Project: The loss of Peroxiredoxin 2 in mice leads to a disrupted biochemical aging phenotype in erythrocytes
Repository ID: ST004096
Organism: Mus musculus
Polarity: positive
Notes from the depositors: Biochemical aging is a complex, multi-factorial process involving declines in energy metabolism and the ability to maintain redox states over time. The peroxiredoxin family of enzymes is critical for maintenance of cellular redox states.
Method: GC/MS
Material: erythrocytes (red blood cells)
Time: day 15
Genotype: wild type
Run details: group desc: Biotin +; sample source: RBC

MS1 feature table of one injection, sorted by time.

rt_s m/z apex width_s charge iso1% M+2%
439 59.1 7.7e4 2 - - -
440 269.2 7.3e4 1 - - -
442 86.1 1.6e5 1 - - -
442 72.1 1.0e5 4 - - -
443 190.6 7.0e4 2 - - -
443 74.6 9.5e4 3 - - -
443 133.2 7.0e4 1 - - -
443 192.1 6.4e4 3 - - -
444 244.2 1.2e5 1 - - -
445 206.6 1.8e5 2 - - -
445 72.3 1.4e5 3 - - -
445 56.1 1.1e5 2 - - -
445 110.0 6.4e4 2 - - -
445 96.3 6.3e4 2 - - -
445 70.1 7.6e4 1 - - -
445 146.7 2.8e5 4 - - -
445 55.2 6.8e4 2 - - -
446 74.1 7.5e4 6 - - -
446 52.0 7.6e4 3 - - -
446 188.2 7.8e4 1 - - -
447 280.9 7.3e4 2 - - -
447 71.9 7.3e4 2 - - -
449 149.3 7.8e4 3 - - -
449 209.1 8.8e4 6 - - -
449 191.1 8.2e4 2 - - -
450 241.4 1.4e5 1 1 24 -
453 133.1 7.3e4 1 - - -
454 120.1 6.4e4 1 - - -
455 74.2 8.0e4 4 - - -
455 133.1 1.1e5 1 - - -
456 96.2 6.6e4 2 - - -
456 190.8 7.8e4 1 - - -
456 192.2 6.4e4 1 - - -
457 191.1 7.6e4 2 - - -
457 72.2 1.4e5 5 - - -
459 96.1 7.3e4 2 - - -
459 170.2 7.2e4 2 - - -
459 76.2 7.8e4 2 - - -
459 145.7 7.6e4 3 - - -
460 146.2 9.3e4 2 - - -
460 188.1 8.0e4 2 - - -
460 188.4 1.1e5 2 - - -
460 209.1 1.1e5 1 1 22 -
460 229.3 1.1e5 1 - - -
461 77.0 1.8e5 12 - - -
461 163.0 2.3e5 2 - - -
462 66.1 1.2e5 2 - - -
463 96.0 6.7e4 2 - - -
465 58.1 1.3e5 1 - - -
465 124.0 9.7e4 1 - - -
465 70.0 8.3e4 2 - - -
465 59.1 7.2e4 4 - - -
465 72.1 3.1e5 2 - - -
465 71.1 3.1e5 2 - - -
465 86.1 6.8e4 2 - - -
465 198.3 6.7e4 1 1 19 -
465 70.3 6.6e4 2 - - -
465 221.4 1.0e5 1 - - -
466 327.1 2.1e5 1 1 29 18
466 415.1 1.2e5 1 - - -
466 341.3 8.9e4 1 1 27 -
466 503.2 8.1e4 1 - - -
466 148.2 1.3e5 2 - - -
466 146.3 8.0e4 2 - - -
466 340.9 7.1e4 2 - - -
467 66.1 7.0e4 3 - - -
467 156.1 1.1e5 1 - - -
467 77.2 1.0e5 3 - - -
468 209.2 7.2e4 2 - - -
468 146.7 2.5e5 1 - - -
469 177.2 7.7e4 1 - - -
469 96.2 7.2e4 2 - - -
470 90.0 1.2e5 2 - - -
470 131.1 8.9e4 2 - - -
470 84.2 7.8e4 2 - - -
470 53.9 6.8e4 2 - - -
470 133.1 3.3e5 1 - - -
470 72.1 1.6e5 2 - - -
470 69.1 1.4e5 1 - - -
470 308.3 1.3e5 1 - - -
470 103.0 1.3e5 1 - - -
470 51.1 1.2e5 2 - - -
470 189.1 1.1e5 2 - - -
470 120.1 1.1e5 1 - - -
470 118.4 1.0e5 2 - - -
470 116.6 9.9e4 2 - - -
470 355.2 9.7e4 1 1 28 -
470 134.2 8.9e4 1 - - -
470 115.2 8.6e4 1 - - -
470 66.0 7.8e4 1 - - -
470 130.8 7.4e4 2 - - -
470 148.1 3.1e5 1 - - -
470 168.1 3.1e5 1 1 13 -
470 78.1 2.5e5 1 - - -
470 369.0 2.2e5 2 1 35 -
470 308.0 2.1e5 1 1 30 14
470 267.1 2.1e5 1 - - -
470 104.1 2.0e5 1 - - -
470 265.1 1.9e5 1 - - -
470 221.2 1.7e5 1 1 18 22
470 79.1 1.7e5 1 - - -
470 89.2 1.5e5 2 - - -
470 55.1 1.4e5 1 - - -
470 117.3 1.3e5 2 - - -
470 284.2 1.3e5 2 - - -
470 119.2 1.2e5 2 - - -
470 484.2 1.2e5 1 - - -
470 354.2 1.1e5 1 - - -
470 353.2 1.1e5 1 - - -
470 249.1 1.1e5 1 - - -
470 264.5 1.0e5 1 - - -
470 56.2 1.0e5 2 - - -
470 71.3 9.8e4 2 - - -
470 59.0 9.1e4 2 - - -
470 151.0 8.3e4 2 - - -
470 189.5 8.2e4 2 - - -
470 485.3 8.1e4 1 1 50 -
470 70.0 7.6e4 1 - - -
470 76.1 7.2e4 2 - - -
470 193.1 6.9e4 1 - - -
470 211.1 6.6e4 2 - - -
470 373.2 6.6e4 1 - - -
470 206.2 1.7e5 1 - - -
470 209.1 1.1e5 1 - - -
470 149.1 1.1e5 2 - - -
470 205.2 1.1e5 1 - - -
470 220.8 1.1e5 2 - - -
470 266.3 1.0e5 2 - - -
470 58.2 9.4e4 2 - - -
470 251.2 6.7e4 1 - - -
471 167.9 1.3e5 2 - - -
472 170.2 1.9e5 1 - - -
473 206.0 9.8e4 2 - - -
473 191.1 9.0e4 2 - - -
473 146.1 8.6e4 2 - - -
473 192.2 8.0e4 2 - - -
473 221.2 1.3e5 2 - - -
473 131.0 7.9e4 3 - - -
473 55.1 7.3e4 2 - - -
473 75.0 2.5e5 3 - - -
473 233.3 1.3e5 1 - - -
473 117.0 9.5e4 2 - - -
473 341.0 7.7e4 2 - - -
475 86.1 7.6e4 1 - - -
475 193.1 6.9e4 3 - - -
476 188.2 8.2e4 2 - - -
477 58.2 6.6e4 4 - - -
478 146.6 1.6e5 2 - - -
479 191.1 8.3e4 3 - - -
479 69.1 9.3e4 5 - - -
481 68.6 6.5e4 2 - - -
481 146.9 2.6e5 2 - - -
481 193.2 6.9e4 1 - - -
482 206.5 1.2e5 3 - - -
484 96.0 6.8e4 7 - - -
484 194.5 3.0e5 2 - - -
484 133.1 1.0e5 2 - - -
485 72.2 2.4e5 2 - - -
485 193.6 2.1e5 1 - - -
485 146.4 1.9e5 1 - - -
485 271.2 1.4e5 1 - - -
485 149.1 1.2e5 2 - - -
485 298.3 1.2e5 1 - - -
485 145.7 1.1e5 2 - - -
485 209.1 8.6e4 5 - - -
485 70.2 8.4e4 1 - - -
485 131.2 7.9e4 2 - - -
485 191.1 7.4e4 6 - - -
485 179.4 6.9e4 1 - - -
485 180.2 2.3e5 1 - - -
485 269.7 2.2e5 1 - - -
485 148.1 1.8e5 1 - - -
485 192.9 1.8e5 1 - - -
485 208.1 1.7e5 2 - - -
485 91.1 1.3e5 1 - - -
485 178.1 1.0e5 1 - - -
485 117.2 9.9e4 1 - - -
485 103.0 9.9e4 2 - - -
485 59.2 9.1e4 2 - - -
485 71.0 9.3e4 2 - - -
486 190.4 7.0e4 2 - - -
486 192.2 9.0e4 4 - - -
487 99.9 9.8e4 2 - - -
487 188.3 7.1e4 2 - - -
487 202.1 7.1e4 1 - - -
488 218.2 1.5e5 1 - - -
488 100.3 1.1e5 2 1 15 -
489 133.1 1.3e5 3 - - -
489 148.1 2.7e5 1 - - -
489 146.2 2.1e5 1 - - -
489 149.0 1.1e5 1 - - -
489 231.2 1.1e5 1 - - -
489 59.1 1.1e5 2 - - -
489 281.1 1.1e5 4 - - -
489 131.2 9.5e4 2 - - -
489 69.1 9.2e4 5 - - -
489 232.2 7.4e4 1 - - -
489 66.2 7.3e4 2 - - -
489 70.1 6.5e4 2 - - -
489 259.2 1.3e5 1 1 29 -
